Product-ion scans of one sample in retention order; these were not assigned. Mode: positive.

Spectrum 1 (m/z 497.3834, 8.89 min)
# >50%
98.9847 497.3851
# 10-50%
87.0440 494.5701 495.5762
# <10%
110.1022 116.9932 155.0200 170.2039 200.1384 227.2128 234.1258 253.2107 283.9434 340.3126 394.3799 436.3618 453.3524 457.3277 457.3541 458.3292 475.4081 494.1300 495.3760 495.5475

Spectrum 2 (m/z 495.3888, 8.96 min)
# >50%
98.9836
# 10-50%
199.1690 267.1728 435.3607 457.3399 492.5537 493.3537
# <10%
116.9931 137.0150 171.1394 179.1749 183.1599 223.1300 255.2367 268.1727 324.3251 329.1049 359.3511 433.0435 436.3704 437.3734 471.8970

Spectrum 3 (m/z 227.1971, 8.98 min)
# >50%
227.2004
# <10%
127.0901 143.0736 158.9786 162.9756

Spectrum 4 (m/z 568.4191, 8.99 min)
# >50%
117.0911 175.1354
# 10-50%
108.0758 115.0752 135.0690 146.1079 157.1088 204.1552 205.1518 234.1759 282.2798 291.2198 299.3091 310.3158 311.2999 327.3401 425.3132 445.4067 565.4219 565.5774 566.4848 566.5632
# <10%
97.0957 99.0800 118.0953 132.0871 138.1004 166.1236 177.1163 195.1257 233.1760 271.2475 336.2634 349.2490 363.2771 477.4841

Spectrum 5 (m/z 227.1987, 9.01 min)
# >50%
227.2014
# 10-50%
95.0875
# <10%
111.1159 125.0835 149.1318 154.9341 186.0980 211.0651

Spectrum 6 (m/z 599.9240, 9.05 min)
# >50%
227.2004 255.2342 597.4333
# 10-50%
166.0990 173.1079 177.1165 197.0154 256.2349 400.2377 436.3014 599.9161
# <10%
117.0947 143.0872 171.0099 175.1303 182.9947 187.1490 227.1651 261.2629 288.1553 293.1972 293.7106 315.2119 337.2353 352.2903 389.3528 461.4091 495.4025 500.5074 542.5049 581.4357 596.4297

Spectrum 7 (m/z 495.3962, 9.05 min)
# >50%
98.9837
# 10-50%
236.2416 267.1760 268.1814 435.3576 436.3647 492.5472 493.5475 495.3990
# <10%
97.0677 113.1385 116.9946 133.0809 165.1017 171.0131 175.1526 195.1164 212.1983 243.1349 266.9651 267.1172 278.3003 283.2633 308.2155 371.2229 403.3701 455.3808 457.3579 478.4612 479.4605 493.3409

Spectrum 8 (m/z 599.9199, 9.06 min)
# >50%
227.2006
# 10-50%
87.0405 177.1164 183.1699 228.2057 243.1920 255.2299 256.2360 280.2075 371.2227 483.8548 581.4384 596.4333 597.4308 599.9267
# <10%
81.0316 81.0683 165.1045 210.9821 217.1359 251.0767 309.2614 321.2322 335.2963 337.2261 347.2994 375.2993 385.2386 500.8388 593.2217 597.9583

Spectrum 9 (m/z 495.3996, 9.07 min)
# >50%
98.9847
# 10-50%
250.2575 267.1734 435.3675 495.4020
# <10%
89.0647 98.9383 99.9923 116.9979 171.1380 251.2593 268.1692 271.3225 284.2653 374.3865 391.3009 437.2138 447.2389 476.4248 492.3293 492.5470 493.2260 493.4973 493.5561

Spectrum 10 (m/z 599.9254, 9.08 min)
# >50%
227.1981 255.2327 599.9185
# 10-50%
117.0894 119.0859 143.0735 166.1019 167.0873 175.1307 179.1063 186.1207 194.9967 197.0123 227.1303 233.1787 256.2535 283.2696 309.2798 312.2852 314.1980 323.2134 359.2429 413.7881 441.2689 563.3243 584.3945 596.4434 597.4268 597.5883 597.9411

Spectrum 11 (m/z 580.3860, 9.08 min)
# >50%
255.2321
# 10-50%
81.0313 83.0885 99.0822 101.0635 117.0919 122.1042 133.0842 135.1051 143.0859 177.1136 186.1293 191.1838 195.1318 215.1438 227.1967 228.2034 229.2231 240.9872 244.1761 248.1629 256.2356 267.1726 279.2327 282.2846 291.2186 371.2414 389.2667 395.2124 437.2691 467.3003 507.3369 517.4247 561.4843 566.5523 577.4221

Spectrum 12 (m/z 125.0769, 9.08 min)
# >50%
83.0616

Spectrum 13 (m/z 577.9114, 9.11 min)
# >50%
227.2018 255.2305 575.4116
# 10-50%
98.9847 109.1061 117.0907 143.0875 166.1281 175.1280 186.1268 187.1022 206.1367 239.2340 256.2318 267.1772 277.2159 278.9261 282.2664 299.3088 323.3042 340.7333 345.2667 355.3193 433.3878 447.2958 487.8353 510.3141 574.3600 575.3726 576.3726 576.4110 577.9171

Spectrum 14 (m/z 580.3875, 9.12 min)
# >50%
580.3890
# 10-50%
227.2041
# <10%
83.0485 98.9881 103.0083 149.0793 171.1362 183.1704 211.1938 255.2288 282.2794 283.2661 308.2853 310.3106 323.3047 324.2892 411.3249 435.3593 464.4334 558.0134 562.3427 564.5012 565.5369 577.4243 577.9021 577.9314 578.5520

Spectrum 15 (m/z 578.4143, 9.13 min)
# >50%
227.1994 255.2326 575.4124
# 10-50%
87.0444 117.0895 131.0713 133.0878 139.1523 148.0910 151.1535 199.1713 253.2042 255.1884 273.1711 277.2143 280.2606 282.2801 291.2181 299.3182 311.1809 312.2979 324.2877 331.2054 341.3186 401.4240 402.4203 439.0540 482.7495 529.3194 562.4923 571.3300 578.4169

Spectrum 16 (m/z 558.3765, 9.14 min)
# >50%
558.3759
# 10-50%
124.0876 227.1985 228.2057 255.2285
# <10%
87.0410 98.9845 123.0936 124.0402 126.0648 126.1024 144.0697 171.0217 177.1127 179.0945 211.1497 233.1667 273.2573 279.0739 309.2846 322.2731 335.1343 389.3427 391.2008 537.5098 539.4515 543.4985 547.8940 555.3082 555.4410 555.8716 556.2904

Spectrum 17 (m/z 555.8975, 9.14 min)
# >50%
124.0871
# 10-50%
95.1260 109.1052 123.0922 125.0751 177.1233 227.1992 228.1988 229.2015 255.2370 283.2699 308.1862 447.2609 536.4789
# <10%
87.0455 88.0848 101.0613 119.0879 135.1156 157.1193 185.1295 224.1705 233.1923 269.2096 373.3909 433.4067 499.2740 506.2656 525.2822 534.4867 535.4880 541.3977 553.2736 554.3101

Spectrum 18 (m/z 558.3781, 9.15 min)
# >50%
124.0863 558.3740
# 10-50%
125.0797 227.2004
# <10%
98.9830 111.1207 126.0668 171.0109 229.1353 229.2155 235.1728 241.1458 283.2709 338.2468 359.2309 373.1846 501.3894 524.4570 539.4356 542.5092 555.4283 555.8848 556.4536

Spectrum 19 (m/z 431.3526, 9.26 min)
# >50%
98.9846 431.3544
# 10-50%
167.0712
# <10%
85.1019 93.0711 95.0846 137.0587 151.0736 165.0543 165.0899 167.0467 168.0731 189.0937 193.0864 414.3422

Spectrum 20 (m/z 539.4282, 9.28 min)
# >50%
539.4284
# 10-50%
282.2779
# <10%
97.0995 101.0700 109.1033 111.0932 121.1028 149.1363 151.0491 175.1319 215.9877 223.0614 235.1167 250.2481 252.2756 262.2438 275.1983 282.0554 282.3077 283.2869 293.0383 327.8311 333.0721 355.0771 388.2266 400.9192 412.4189 446.1119 479.3267 516.2964 520.2957 525.5190 536.4948 536.6149 537.2561 537.5312

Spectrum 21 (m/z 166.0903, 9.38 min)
# >50%
124.0883
# 10-50%
84.0453 125.0776 148.0948
# <10%
123.0798 139.0581

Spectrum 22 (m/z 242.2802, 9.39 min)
# >50%
242.2837
# <10%
209.0822

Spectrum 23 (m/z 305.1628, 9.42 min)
# >50%
90.9774 91.0544 199.0967 303.1467
# 10-50%
148.0637 212.2334 261.1111

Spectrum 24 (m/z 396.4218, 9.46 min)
# >50%
396.4221
# 10-50%
200.2047
# <10%
173.1836 174.8958 189.1633 213.1632 228.2310 328.1398 394.2173 394.2593 394.3691

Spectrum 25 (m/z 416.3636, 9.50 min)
# >50%
151.0753 416.3629
# 10-50%
124.0848 150.0649 152.0783 177.0922 191.1052 205.1232
# <10%
121.1052 122.0689 123.0799 164.0779 173.0970 175.1115 176.0848 177.1214 178.0853 189.1296 206.1311 275.2032 387.3209 414.2423

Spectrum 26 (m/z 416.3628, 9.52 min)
# >50%
151.0751 416.3652
# 10-50%
123.0799 177.0907 191.1098
# <10%
122.0759 146.1107 150.0658 152.0823 153.0816 163.0772 201.1363 205.1200 206.1164 414.2551 414.3010

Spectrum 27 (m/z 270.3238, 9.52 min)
# >50%
85.1007
# 10-50%
84.0900 176.0837 238.1715

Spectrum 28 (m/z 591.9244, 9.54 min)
# >50%
589.4323 591.9258
# 10-50%
133.8549 166.0340 192.0757 227.1936 265.1571 280.1276 283.2638 309.3224 333.1844 345.9284 349.3321 356.2895 466.6833 548.6106 552.8005 572.5017 577.6854 588.4012 588.4996 588.5433 589.3548 589.3837 590.3929

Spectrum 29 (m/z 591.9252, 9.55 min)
# >50%
591.9246
# 10-50%
102.0678 136.9925 154.0986 166.0987 227.1651 227.1991 228.2036 230.1142 255.2312 258.1987 283.2598 309.3200 310.3099 311.3123 327.3306 407.3159 423.1441 512.2862 572.4207 588.3926 588.5515 589.3656 589.4092 590.4074
# <10%
534.2940

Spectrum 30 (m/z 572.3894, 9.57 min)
# >50%
572.3940
# 10-50%
95.0793 137.1094 186.0526 227.1981 258.1369 485.3108 569.3037 570.4528
# <10%
101.0601 109.0923 133.0681 134.0815 138.1074 140.0831 177.1166 283.2593 313.2627 363.1366 371.2422 421.2117 530.3566 553.2761 554.4894 558.2873 558.6173 569.2574 569.3771 570.5456

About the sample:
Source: Homo sapiens
MS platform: maXis impact HD
Sample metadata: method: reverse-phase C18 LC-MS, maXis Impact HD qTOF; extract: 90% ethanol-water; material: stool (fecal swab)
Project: American Gut Phase 1 - Metabolomics
